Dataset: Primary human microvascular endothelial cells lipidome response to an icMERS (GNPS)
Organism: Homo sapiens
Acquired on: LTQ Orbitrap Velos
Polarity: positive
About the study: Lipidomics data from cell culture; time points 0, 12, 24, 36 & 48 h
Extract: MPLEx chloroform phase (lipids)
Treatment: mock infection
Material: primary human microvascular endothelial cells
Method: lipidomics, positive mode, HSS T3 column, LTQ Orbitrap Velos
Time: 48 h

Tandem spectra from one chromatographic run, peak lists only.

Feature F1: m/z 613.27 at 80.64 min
m/z|height
596.2247|1.00
239.1973|0.32
595.4044|0.30
340.0221|0.18
358.1485|0.14
357.1708|0.11
594.5533|0.10
553.5079|0.09
557.3485|0.08
356.1957|0.07
578.5743|0.07
555.3463|0.05
264.2801|0.05
482.9659|0.05

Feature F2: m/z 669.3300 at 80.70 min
m/z|height
652.4251|1.00
295.3687|0.90
552.6898|0.52
339.9993|0.35
651.8033|0.25
650.9142|0.22
312.3754|0.04
395.1991|0.04
538.8801|0.04
609.6723|0.03

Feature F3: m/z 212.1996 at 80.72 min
m/z|height
72.0836|1.00
141.1675|0.72
155.1172|0.39
194.1512|0.38
166.1814|0.33
58.0638|0.30
138.0694|0.20
195.2367|0.20
140.1180|0.09
156.0896|0.07
183.2164|0.06
210.1557|0.03

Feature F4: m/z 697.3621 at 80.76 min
m/z|height
680.3423|1.00
580.7891|0.35
305.3466|0.20
340.0331|0.18
678.9590|0.13
552.7855|0.07
573.7309|0.05
195.0987|0.05
311.3028|0.05
639.6678|0.05
566.6188|0.05
167.1999|0.04
482.7296|0.04
567.4485|0.03

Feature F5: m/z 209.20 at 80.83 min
m/z|height
149.0346|1.00
190.9778|0.81
167.0221|0.59

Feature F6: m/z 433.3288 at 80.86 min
m/z|height
275.1181|1.00
289.1223|0.95
127.1003|0.84
141.1603|0.72
85.1004|0.47
293.1500|0.30
307.2224|0.24
148.9991|0.23
415.3659|0.09
416.2849|0.07
320.9972|0.06
322.9226|0.04
424.9540|0.04

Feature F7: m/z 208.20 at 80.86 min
m/z|height
100.1115|1.00

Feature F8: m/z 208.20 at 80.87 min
m/z|height
167.1050|1.00
191.1256|0.86
149.1019|0.81
151.1070|0.27
190.1790|0.20
138.1650|0.15
122.9507|0.10
165.9247|0.09

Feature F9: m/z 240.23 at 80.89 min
m/z|height
182.0479|1.00
194.1956|0.93
180.1539|0.87
222.1616|0.84
181.1217|0.64
169.1776|0.58
223.1389|0.43
199.0012|0.15
141.1285|0.15
168.1814|0.15
185.0294|0.12
166.1794|0.12
164.1573|0.12
205.1689|0.12

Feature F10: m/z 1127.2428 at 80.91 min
m/z|height
1110.4016|1.00
1097.5594|0.21
985.1812|0.18
1109.3466|0.17
1089.3002|0.15
1091.9969|0.14
858.2664|0.13
1092.7894|0.12
1070.1653|0.12
1046.3547|0.11
1068.2577|0.10
1014.1022|0.09
1053.9408|0.09
801.9657|0.09

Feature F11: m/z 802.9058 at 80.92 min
m/z|height
802.9073|1.00
803.2705|0.01
803.3390|0.01
803.2004|0.01
803.1390|0.01
802.6115|0.01

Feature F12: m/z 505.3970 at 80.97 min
m/z|height
487.5501|1.00
488.4560|0.29
447.4546|0.22
429.1329|0.13
385.2841|0.11
473.5760|0.11
363.2058|0.11
449.4105|0.09
174.2217|0.09
469.3114|0.09
348.3979|0.09
297.9505|0.09
451.7027|0.08
403.6774|0.07

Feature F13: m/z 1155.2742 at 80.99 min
m/z|height
1137.4492|1.00
1138.4353|1.00
1067.4470|0.32
1109.2168|0.30
1144.3586|0.19
877.1801|0.17
1122.1947|0.16
338.3285|0.14
578.1529|0.14
529.7810|0.13
1049.6281|0.11
565.6210|0.11
776.8158|0.10
642.0522|0.10

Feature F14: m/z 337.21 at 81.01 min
m/z|height
277.0591|1.00
321.6758|0.95
291.2422|0.73
282.2215|0.61
95.0653|0.61
281.3170|0.60
278.0999|0.52
266.2836|0.51
125.1243|0.47
181.1679|0.37
207.0948|0.36
252.2017|0.34
283.2633|0.33
263.2039|0.33

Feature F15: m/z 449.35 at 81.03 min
m/z|height
290.2093|1.00
141.1423|0.92
291.2026|0.91
142.1411|0.58
289.2299|0.38
309.3384|0.37
308.1920|0.29
307.1599|0.16
149.1873|0.05
390.0011|0.05
413.3616|0.04
150.0438|0.04
440.5051|0.03
433.2243|0.03

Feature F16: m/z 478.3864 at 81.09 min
m/z|height
419.8503|1.00
360.8376|0.40
322.9136|0.32
304.9026|0.28
167.9929|0.27
102.1273|0.16
263.8996|0.07
335.9224|0.04
115.9185|0.04
261.9484|0.04
225.0353|0.04
201.1629|0.04
161.9159|0.04
256.0428|0.04

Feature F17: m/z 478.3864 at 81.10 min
m/z|height
460.4250|1.00
461.2900|0.39
419.4988|0.25
420.4653|0.16
461.9284|0.14
192.0807|0.14
347.1390|0.13
415.0679|0.13
388.2233|0.13
358.3612|0.12
422.4998|0.12
462.9408|0.11
324.3837|0.11
279.3482|0.10

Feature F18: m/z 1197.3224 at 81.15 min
m/z|height
1180.3456|1.00
1161.9235|0.40
1155.8812|0.36
913.7928|0.34
1179.3219|0.31
841.0113|0.29
897.4551|0.29
645.9177|0.26
370.4305|0.24
1113.5240|0.22
680.5383|0.21
1060.8503|0.19
1160.5505|0.18
1145.4838|0.17

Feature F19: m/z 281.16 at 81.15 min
m/z|height
150.0260|1.00
151.0280|0.99
149.0233|0.49
183.9984|0.16
95.9909|0.15
164.0029|0.14
138.9539|0.14

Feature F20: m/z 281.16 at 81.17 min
m/z|height
207.1576|1.00
206.0911|0.43
205.1608|0.22
263.2429|0.22
150.9992|0.16
149.1489|0.12
150.0909|0.12
264.1826|0.07
196.7805|0.04
235.2367|0.04

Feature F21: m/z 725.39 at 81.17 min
m/z|height
608.6688|1.00
340.0026|0.23
362.2747|0.18
542.4918|0.10
666.4705|0.10
598.0618|0.08
373.3511|0.07
309.7236|0.07
504.0201|0.07
227.8658|0.07
534.3654|0.06
379.7973|0.06
113.0951|0.05

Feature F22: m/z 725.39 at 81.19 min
m/z|height
608.8063|1.00
351.3869|0.53
708.5120|0.29
364.3071|0.24
666.5898|0.18
365.3585|0.15
707.7567|0.14
340.0986|0.13
594.9197|0.09
362.3771|0.09
361.3342|0.06
706.7312|0.05
627.6119|0.04
667.5290|0.04

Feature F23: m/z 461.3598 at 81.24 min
m/z|height
289.1160|1.00
303.1066|0.94
141.1387|0.80
99.0825|0.45
307.1470|0.40
321.1440|0.36
85.0910|0.32
83.0531|0.10
149.0921|0.10
113.0449|0.10
443.4452|0.07
461.3564|0.04
166.9983|0.03

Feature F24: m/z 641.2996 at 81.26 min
m/z|height
624.1736|1.00
267.3373|0.37
339.9962|0.20
622.8467|0.17
524.6287|0.08
249.2915|0.04
581.4979|0.03

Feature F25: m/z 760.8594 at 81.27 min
m/z|height
760.8586|1.00
184.0726|0.36
284.3300|0.06
256.2989|0.04
124.9991|0.02

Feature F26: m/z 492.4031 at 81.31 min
m/z|height
447.3777|1.00
474.5482|0.65
483.7850|0.60
434.3644|0.35
270.1593|0.20
475.5370|0.19
433.2973|0.11
432.1841|0.11
448.2153|0.11
456.8202|0.11
240.2547|0.09
224.0742|0.08
365.3242|0.08
419.3852|0.07

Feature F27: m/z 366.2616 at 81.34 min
m/z|height
349.3522|1.00
307.3579|0.61
309.1683|0.54
321.2609|0.49
348.3621|0.42
322.3654|0.41
340.1718|0.35
330.3930|0.25
308.2946|0.18
350.1117|0.17
292.2241|0.12
211.1972|0.11
305.9989|0.11
205.0779|0.11

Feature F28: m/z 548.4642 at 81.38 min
m/z|height
530.6331|1.00
531.6378|0.76
490.3887|0.59
488.5360|0.33
475.5725|0.17
491.4917|0.16
521.6661|0.15
518.5812|0.15
532.4557|0.14
408.7474|0.14
540.1509|0.13
179.0487|0.13
417.2409|0.13
489.3674|0.12

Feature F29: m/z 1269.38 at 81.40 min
m/z|height
1252.4160|1.00
1253.0359|0.15
679.9355|0.03
1216.5535|0.03

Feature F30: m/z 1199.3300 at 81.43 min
m/z|height
1165.4391|1.00
1181.7227|0.97
1138.9912|0.89
900.3097|0.72
743.5418|0.60
1101.9508|0.50
495.2538|0.49
1182.5023|0.39
1158.1320|0.38
1163.1047|0.35
1189.9651|0.32
905.0021|0.32
1124.6451|0.30
931.7209|0.30

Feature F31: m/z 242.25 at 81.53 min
m/z|height
184.2057|1.00
182.1059|0.91
143.1256|0.49
196.1909|0.31
224.1562|0.31
101.1358|0.27
183.1674|0.20
225.1150|0.18
200.1007|0.13
184.8226|0.11
167.1992|0.07
169.1477|0.07
207.1108|0.05
226.1414|0.04

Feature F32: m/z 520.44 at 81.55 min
m/z|height
502.6000|1.00
503.5605|0.54
462.4589|0.10
490.2926|0.05
312.3201|0.04
504.4896|0.04
460.4028|0.04
461.2748|0.03
424.7209|0.03
152.0079|0.03

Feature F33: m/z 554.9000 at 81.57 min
m/z|height
538.0080|1.00
536.5624|0.56
537.3158|0.18
297.2591|0.14
469.3606|0.06
291.1410|0.05
497.2753|0.05
512.8088|0.05
495.4287|0.05

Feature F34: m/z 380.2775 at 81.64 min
m/z|height
362.2825|1.00
363.2678|0.65
319.1646|0.22
338.0750|0.18
187.1732|0.16
317.3487|0.15
278.1830|0.13
321.0549|0.13
352.2416|0.12
226.2826|0.11
336.9256|0.11
260.2462|0.10
268.1714|0.10
155.1835|0.10

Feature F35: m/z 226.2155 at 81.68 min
m/z|height
208.2107|1.00
180.1488|0.76
166.1421|0.61
209.1198|0.39
193.1978|0.36
141.1820|0.27
167.0761|0.24
58.0788|0.21
181.0795|0.11
210.0125|0.10
194.1959|0.10
185.0172|0.09
184.1275|0.08
186.0337|0.08

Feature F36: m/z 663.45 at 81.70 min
m/z|height
607.3813|1.00
646.7783|0.17
551.3790|0.14

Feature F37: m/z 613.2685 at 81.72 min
m/z|height
596.1508|1.00
239.2905|0.31
340.1064|0.10
553.4681|0.07
357.0799|0.07
356.1294|0.06
496.7903|0.05
594.6019|0.04
483.5540|0.04
604.3558|0.04
555.3701|0.03
577.4225|0.03
492.1060|0.03
359.1770|0.03

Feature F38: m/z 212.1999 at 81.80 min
m/z|height
141.1601|1.00
195.2362|0.53
152.1910|0.50
155.1967|0.36
194.1566|0.31
166.1884|0.31
58.0466|0.28
138.0874|0.13
140.1729|0.09
124.0762|0.08
150.0794|0.07
177.1292|0.04
136.0787|0.04
180.1314|0.04

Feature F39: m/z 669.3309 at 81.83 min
m/z|height
652.1746|1.00
295.2878|0.67
552.7166|0.34
340.0342|0.29
650.8420|0.07
277.2643|0.07
535.1183|0.04
606.8157|0.04

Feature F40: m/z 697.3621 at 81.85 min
m/z|height
323.3148|1.00
680.4023|0.74
580.7578|0.46
679.6494|0.44
340.0506|0.24
305.3447|0.16
678.7669|0.13
638.5790|0.07
677.3481|0.07
209.1138|0.06
552.7870|0.06
547.8602|0.06
535.7524|0.06
634.7848|0.04

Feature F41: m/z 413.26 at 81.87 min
m/z|height
301.1496|1.00
302.2403|0.32
255.2974|0.12
353.2336|0.12
171.0591|0.12
339.2761|0.08
354.0601|0.05
367.3359|0.04
244.9943|0.04
377.1864|0.04

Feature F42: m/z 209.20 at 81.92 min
m/z|height
149.0464|1.00
191.0659|0.94
167.0624|0.56
182.1511|0.10
139.1728|0.09

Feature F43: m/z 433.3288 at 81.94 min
m/z|height
275.1168|1.00
289.1317|0.98
141.0640|0.70
127.0958|0.68
85.0970|0.48
293.1266|0.30
307.2554|0.25
149.0031|0.22
99.1332|0.14
415.3055|0.07
416.3156|0.05
287.9679|0.05
320.9047|0.05
322.9905|0.04

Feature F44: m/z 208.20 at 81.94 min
m/z|height
166.1575|1.00
100.1111|0.88

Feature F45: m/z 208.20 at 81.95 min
m/z|height
180.1725|1.00
190.9322|0.44
139.1392|0.40
149.0805|0.31
204.1279|0.22
181.2032|0.14
166.9724|0.12
123.0224|0.10
185.0266|0.08
168.0176|0.06
151.0007|0.06
137.9829|0.03

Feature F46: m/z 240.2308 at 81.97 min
m/z|height
182.1058|1.00
181.1300|0.87
223.1538|0.62
194.1772|0.53
180.1557|0.47
222.2633|0.39
136.1338|0.26
154.1431|0.22
141.1858|0.22
198.2041|0.16
142.1299|0.15
224.0716|0.15
167.1822|0.09
149.1326|0.08

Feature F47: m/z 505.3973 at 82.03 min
m/z|height
497.1249|1.00
487.4718|0.50
488.5520|0.43
343.2370|0.33
470.2015|0.22
445.2124|0.20
431.4090|0.18
319.3630|0.15
283.0943|0.13
393.4715|0.13
503.0061|0.13
478.9159|0.11
349.1808|0.11
370.8796|0.10

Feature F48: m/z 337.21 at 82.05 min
m/z|height
319.3493|1.00
107.1186|0.19
239.0565|0.19
123.1662|0.17
279.0184|0.14
210.8700|0.14
281.1463|0.13
185.1357|0.13
177.1524|0.12
267.2896|0.11
263.1595|0.10
204.0718|0.09
277.2443|0.07
225.0781|0.07

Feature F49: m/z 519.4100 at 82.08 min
m/z|height
501.5176|1.00
392.9749|0.24
492.4398|0.24
459.4371|0.18
502.4874|0.15
503.2807|0.13
418.2446|0.12
221.1267|0.10
313.2094|0.09
387.3863|0.08
483.8656|0.08
460.6559|0.08
476.4294|0.07
297.2580|0.07

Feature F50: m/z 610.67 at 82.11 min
m/z|height
592.7324|1.00
355.0435|0.99
591.7274|0.90
593.7649|0.38
356.0812|0.37
296.3563|0.07
577.1107|0.07

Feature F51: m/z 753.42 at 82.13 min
m/z|height
636.7349|1.00
379.3915|0.95
735.7681|0.85
608.7593|0.69
361.4305|0.61
392.3751|0.49
736.6053|0.39
340.2376|0.26
365.3465|0.22
694.3688|0.21
622.8676|0.18
605.5445|0.15
393.3818|0.14
364.3392|0.11

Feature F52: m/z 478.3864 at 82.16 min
m/z|height
419.8505|1.00
360.8375|0.32
304.9029|0.25
167.9928|0.23
322.9128|0.20
102.1268|0.13
263.8990|0.10
225.2643|0.05
385.9604|0.04
254.8527|0.04
247.2762|0.04
321.3915|0.04
131.0484|0.04
362.1859|0.04

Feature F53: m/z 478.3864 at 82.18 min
m/z|height
460.3666|1.00
461.3712|0.60
443.3275|0.20
420.0351|0.18
168.0671|0.17
418.4974|0.16
433.3690|0.15
435.1121|0.15
387.2385|0.13
362.8113|0.13
309.3381|0.12
326.9221|0.11
449.7362|0.11
279.2872|0.11

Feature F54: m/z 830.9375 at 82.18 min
m/z|height
830.9395|1.00
184.0731|0.01

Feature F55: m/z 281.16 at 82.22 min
m/z|height
150.0260|1.00
151.0273|0.80
149.0229|0.62
281.1599|0.20
246.2278|0.18
137.1393|0.13
123.9559|0.12
262.9673|0.11
194.2094|0.11

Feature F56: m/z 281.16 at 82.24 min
m/z|height
207.0965|1.00
206.1739|0.36
205.0452|0.25
149.0683|0.13
263.3195|0.11
150.9532|0.11
150.1045|0.10
245.2056|0.05
221.1998|0.04
153.1212|0.03
264.2845|0.03
239.0800|0.03

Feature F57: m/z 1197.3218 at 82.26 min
m/z|height
1181.4282|1.00
641.5695|0.78
550.6671|0.75
1139.7686|0.72
1180.2007|0.68
1162.7164|0.56
467.4944|0.55
509.4360|0.53
1012.8643|0.44
1087.3151|0.38
927.0460|0.32
1174.3571|0.30
815.7467|0.23
576.6946|0.23

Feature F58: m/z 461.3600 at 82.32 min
m/z|height
289.1495|1.00
303.1237|0.97
141.0876|0.90
155.1504|0.63
99.0794|0.57
307.2168|0.46
85.0877|0.44
321.1624|0.31
149.1024|0.12
443.3723|0.06
167.0972|0.05
444.3494|0.03

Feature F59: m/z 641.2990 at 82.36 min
m/z|height
624.3165|1.00
267.2154|0.66
623.3491|0.40
340.0204|0.21
524.7048|0.08
580.9854|0.04
427.4903|0.03
599.3353|0.03
480.5346|0.03

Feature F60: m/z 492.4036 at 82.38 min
m/z|height
447.5180|1.00
475.3732|0.95
474.4879|0.84
434.2153|0.67
270.2840|0.43
483.6792|0.36
357.3739|0.27
446.8294|0.22
407.8587|0.21
436.4248|0.21
335.3385|0.20
352.3273|0.17
435.1727|0.16
432.7119|0.16
